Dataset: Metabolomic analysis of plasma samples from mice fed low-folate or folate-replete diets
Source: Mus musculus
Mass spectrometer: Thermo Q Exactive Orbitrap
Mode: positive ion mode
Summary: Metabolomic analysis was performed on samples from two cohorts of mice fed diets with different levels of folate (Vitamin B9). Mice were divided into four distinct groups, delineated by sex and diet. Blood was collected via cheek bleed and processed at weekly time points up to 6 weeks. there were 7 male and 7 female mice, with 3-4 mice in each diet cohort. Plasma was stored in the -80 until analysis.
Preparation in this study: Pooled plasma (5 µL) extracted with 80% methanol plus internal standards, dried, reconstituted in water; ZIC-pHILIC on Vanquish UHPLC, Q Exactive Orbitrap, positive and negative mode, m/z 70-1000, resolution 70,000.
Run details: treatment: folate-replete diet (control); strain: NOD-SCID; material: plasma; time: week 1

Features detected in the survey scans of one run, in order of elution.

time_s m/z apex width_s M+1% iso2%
324 255.134 9.5e4 24 - -
326 85.076 7.0e5 7 - -
326 237.123 1.8e5 18 - -
326 621.062 1.8e5 45 - -
326 128.082 1.1e5 12 - -
326 122.071 1.1e5 11 - -
326 142.098 9.3e4 20 - -
326 113.048 9.0e4 13 - -
327 148.097 4.9e5 22 - -
327 98.071 2.9e5 5 - -
327 212.128 1.1e5 24 - -
328 430.302 5.7e5 40 23 -
328 192.888 1.8e5 15 - -
328 194.886 1.6e5 28 - -
328 156.138 9.5e4 37 - -
329 405.199 1.3e5 25 - -
332 322.847 8.2e5 19 - -
332 256.097 9.9e4 15 - -
333 102.066 9.7e5 7 - -
333 413.778 2.4e5 12 - -
333 415.776 1.7e5 12 - -
333 328.842 8.4e4 16 - -
334 121.072 7.4e5 6 - -
334 130.159 5.2e5 31 - -
334 186.185 2.0e5 21 - -
334 217.033 1.2e5 14 - -
334 305.966 1.1e5 12 - -
335 182.027 2.3e5 15 - -
335 411.780 1.4e5 13 - -
335 184.068 1.1e5 9 - -
335 303.967 1.0e5 13 - -
335 371.217 9.0e4 22 - -
336 203.074 9.1e4 7 - -
337 121.072 8.7e5 7 - -
337 324.110 1.3e5 15 - -
337 521.329 8.6e4 15 - -
337 261.121 8.5e4 27 - -
339 514.312 7.0e5 22 23 -
339 215.035 2.2e5 14 - -
339 152.948 1.2e5 10 - -
339 258.108 1.1e5 22 - -
340 132.106 4.5e5 9 - -
340 87.510 1.1e5 6 - -
340 212.104 1.1e5 9 - -
341 221.034 3.6e5 16 - -
341 231.074 3.4e5 16 - -
341 132.093 1.5e5 7 - -
341 132.090 1.1e5 13 - -
342 192.065 1.0e6 16 14 -
342 132.097 6.2e5 15 - -
342 90.065 1.6e5 14 - -
342 146.118 1.5e5 16 - -
342 316.136 1.2e5 22 - -
342 163.087 1.2e5 9 - -
342 132.119 1.1e5 12 - -
343 138.116 7.9e5 15 - -
343 235.050 3.6e5 16 - -
343 370.233 2.8e5 23 - -
343 91.107 2.6e5 14 - -
343 120.044 1.4e5 16 - -
343 284.124 1.3e5 24 - -
343 94.065 1.3e5 20 - -
343 180.146 9.7e4 15 - -
344 173.128 4.4e5 19 18 -
344 136.076 4.3e5 17 - -
344 86.075 2.2e5 13 - -
344 223.033 1.8e5 17 - -
344 229.118 1.5e5 15 - -
344 129.066 1.5e5 23 - -
344 193.095 1.3e5 26 - -
344 174.055 1.2e5 21 - -
344 746.567 8.8e4 10 - -
346 294.154 4.2e5 19 - -
346 133.099 3.7e5 19 - -
346 146.060 2.8e5 15 - -
346 370.354 2.2e5 74 - -
346 212.105 2.2e5 13 - -
346 237.048 1.8e5 16 - -
346 87.510 1.7e5 6 - -
346 394.188 1.5e5 10 - -
346 422.184 1.1e5 20 - -
346 87.103 1.1e5 7 - -
346 89.729 1.0e5 10 - -
347 871.445 8.9e5 13 160 -
347 834.759 3.8e5 14 - -
347 116.107 3.5e5 15 - -
347 676.207 3.0e5 30 - -
347 84.396 2.5e5 17 - -
347 84.508 2.3e5 15 - -
347 86.117 2.3e5 44 - -
347 132.110 2.0e5 12 - -
347 217.068 1.5e5 13 - -
347 139.125 1.2e5 14 - -
347 325.053 1.2e5 6 - -
347 84.620 1.1e5 26 - -
347 854.565 1.1e5 8 - -
347 820.582 1.0e5 8 - -
347 132.085 8.7e4 15 - -
347 387.153 8.5e4 17 - -
347 371.315 8.4e4 9 - -
348 164.070 2.2e5 15 - -
348 90.066 2.1e5 16 - -
348 831.570 1.2e5 13 - -
348 326.109 1.0e5 15 - -
348 92.732 9.5e4 7 - -
348 420.331 8.5e4 43 - -
349 158.118 4.4e5 74 - -
349 221.092 3.5e5 22 - -
349 303.070 3.5e5 16 - -
349 204.203 2.6e5 6 - -
349 127.039 2.6e5 10 - -
349 210.079 1.5e5 14 - -
349 100.112 1.4e5 10 - -
349 416.260 1.3e5 14 - -
349 138.066 1.2e5 7 - -
349 165.135 1.0e5 14 - -
350 204.044 7.9e5 21 - -
350 874.118 3.3e5 10 - -
350 205.119 2.7e5 7 - -
350 92.008 1.6e5 23 - -
350 145.979 1.2e5 10 - -
350 77.073 1.2e5 9 - -
350 140.125 1.1e5 12 - -
350 87.286 8.6e4 15 - -
351 834.426 7.3e5 29 - -
351 835.074 7.2e5 12 107 -
351 204.106 3.4e5 9 - -
351 400.244 3.1e5 83 - -
351 234.918 2.0e5 61 - -
351 204.098 1.7e5 12 - -
351 189.087 1.4e5 15 - -
351 362.138 1.4e5 17 - -
351 353.207 1.3e5 14 - -
351 336.192 1.2e5 13 - -
351 396.168 1.1e5 20 - -
351 338.342 1.0e5 16 - -
351 133.101 9.8e4 10 - -
352 369.351 5.3e5 108 - -
352 193.134 2.9e5 43 - -
352 677.210 1.6e5 24 - -
352 269.954 1.4e5 13 - -
352 657.202 1.3e5 17 - -
352 873.115 1.3e5 15 - -
352 259.103 1.1e5 13 - -
352 161.096 9.8e4 9 - -
354 204.136 7.4e5 20 24 -
354 204.089 3.1e5 16 - -
354 100.112 2.9e5 7 - -
354 842.735 1.9e5 6 - -
354 228.098 1.6e5 17 - -
354 187.058 1.5e5 10 - -
354 125.107 1.5e5 18 - -
354 811.665 1.4e5 23 - -
354 170.118 1.2e5 18 - -
354 874.788 1.2e5 14 - -
355 205.121 8.8e5 13 - -
355 98.071 3.2e5 12 - -
355 313.176 2.8e5 107 - -
356 172.169 1.1e6 21 14 -
356 84.396 2.1e5 12 - -
356 190.107 2.0e5 10 - -
356 175.090 1.1e5 6 - -
356 210.112 9.0e4 20 - -
356 523.359 8.5e4 6 - -
357 186.112 7.6e5 17 13 -
357 267.957 1.4e5 8 - -
357 381.174 1.1e5 16 - -
358 205.121 1.0e6 7 - -
358 102.091 3.6e5 17 - -
358 192.888 2.4e5 35 - -
358 131.107 1.3e5 116 - -
358 744.552 1.1e5 18 - -
358 366.210 9.8e4 9 - -
358 628.536 9.3e4 15 - -
358 237.196 9.3e4 8 - -
359 202.180 8.9e5 31 - -
359 250.074 2.6e5 16 - -
359 212.175 2.0e5 16 - -
359 84.508 2.0e5 5 - -
359 384.220 1.5e5 21 - -
359 150.066 1.2e5 8 - -
359 90.177 1.1e5 19 - -
359 92.732 9.1e4 13 - -
361 204.200 9.8e5 16 13 -
361 160.133 4.2e5 17 - -
361 167.081 4.0e5 17 - -
361 131.962 1.2e5 21 - -
361 81.045 1.2e5 12 - -
361 97.076 9.0e4 8 - -
361 119.016 8.7e4 7 - -
362 145.985 5.0e5 167 - -
362 829.418 3.7e5 9 - -
362 136.064 2.9e5 13 - -
362 184.058 2.5e5 16 - -
362 173.154 1.9e5 116 - -
362 87.175 1.8e5 12 - -
362 89.729 1.1e5 6 - -
362 702.561 1.0e5 19 - -
363 84.044 8.8e5 18 - -
363 239.139 8.1e5 100 20 -
